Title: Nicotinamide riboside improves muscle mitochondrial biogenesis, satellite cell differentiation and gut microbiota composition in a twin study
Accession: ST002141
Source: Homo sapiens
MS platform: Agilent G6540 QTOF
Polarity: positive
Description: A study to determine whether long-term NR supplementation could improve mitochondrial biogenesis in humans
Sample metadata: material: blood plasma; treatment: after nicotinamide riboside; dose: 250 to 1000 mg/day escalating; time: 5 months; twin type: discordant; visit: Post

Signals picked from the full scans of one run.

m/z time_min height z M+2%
145.075 8.05 4.5e2 - -
325.201 8.05 4.1e2 - -
151.036 8.06 5.0e2 - -
111.055 8.06 4.1e2 - -
226.159 8.07 6.1e2 - -
223.119 8.07 4.1e2 - -
600.466 8.09 4.7e2 - -
279.158 8.10 5.1e2 - -
340.351 8.10 4.6e2 - -
199.131 8.10 4.3e2 - -
708.507 8.11 4.1e2 - -
395.355 8.12 4.6e2 - -
556.441 8.13 5.9e2 1 -
364.959 8.13 5.4e2 - -
453.889 8.14 5.3e2 - -
140.917 8.14 3.9e2 - -
385.902 8.15 1.6e3 - -
64.015 8.15 1.5e3 - -
344.876 8.15 1.4e3 - -
578.793 8.15 9.3e2 - -
188.918 8.15 7.0e2 - -
516.823 8.15 6.4e2 - -
412.861 8.15 5.8e2 - -
620.781 8.15 5.1e2 - -
448.835 8.16 2.1e3 - -
359.902 8.16 1.6e3 - -
474.837 8.16 8.9e2 - -
552.793 8.16 6.5e2 - -
129.979 8.16 4.7e2 - -
646.775 8.16 4.2e2 - -
142.100 8.16 4.2e2 - -
386.864 8.17 9.5e2 - -
422.834 8.17 6.8e2 - -
296.971 8.17 5.2e2 - -
128.081 8.17 4.4e2 - -
145.076 8.17 4.3e2 - -
318.876 8.18 2.1e3 - -
84.959 8.18 1.7e3 - -
282.905 8.18 1.2e3 - -
427.888 8.19 4.6e2 - -
168.016 8.20 6.3e2 - -
203.065 8.20 6.2e2 - -
243.288 8.20 6.2e2 - -
377.323 8.20 5.4e2 - -
266.885 8.20 3.9e2 - -
424.361 8.22 6.7e2 - -
323.932 8.23 1.2e3 - -
350.892 8.24 6.4e2 - -
512.420 8.24 5.8e2 - -
497.421 8.24 4.9e2 - -
312.360 8.24 3.8e2 - -
235.000 8.25 1.7e3 - -
225.127 8.25 6.2e2 - -
137.070 8.25 4.2e2 - -
227.168 8.25 4.1e2 - -
244.192 8.26 8.2e2 - -
211.002 8.26 5.7e2 - -
143.118 8.27 6.2e2 - -
325.202 8.27 5.3e2 - -
168.121 8.28 4.8e2 - -
193.974 8.29 9.2e2 - -
129.101 8.29 6.1e2 - -
483.406 8.29 5.2e2 - -
124.040 8.29 5.0e2 - -
139.048 8.29 4.9e2 - -
266.889 8.29 4.9e2 - -
151.035 8.29 4.1e2 - -
336.327 8.29 3.8e2 - -
245.916 8.29 3.8e2 - -
222.113 8.30 1.1e3 - -
227.175 8.30 7.3e2 - -
675.675 8.30 4.5e2 - -
437.347 8.31 6.1e2 - -
439.384 8.31 5.0e2 - -
266.221 8.33 5.5e2 - -
386.864 8.33 5.1e2 - -
325.199 8.33 4.7e2 - -
261.961 8.34 3.9e2 - -
244.191 8.35 6.6e2 - -
157.133 8.36 4.3e2 - -
512.416 8.37 6.6e2 - -
395.167 8.37 4.0e2 - -
193.142 8.38 6.9e2 - -
212.144 8.38 6.0e2 - -
139.050 8.38 4.0e2 - -
378.980 8.39 1.4e3 - -
218.983 8.39 8.6e2 - -
316.319 8.39 5.3e2 - -
237.232 8.40 6.3e2 - -
476.952 8.40 5.6e2 - -
462.932 8.40 4.7e2 - -
503.956 8.41 8.1e2 - -
157.169 8.41 4.7e2 - -
322.288 8.42 6.1e2 - -
565.566 8.42 4.1e2 - -
145.076 8.43 8.6e2 - -
384.404 8.44 5.9e2 - -
279.159 8.44 4.7e2 - -
318.874 8.44 4.0e2 - -
152.947 8.45 7.5e2 - -
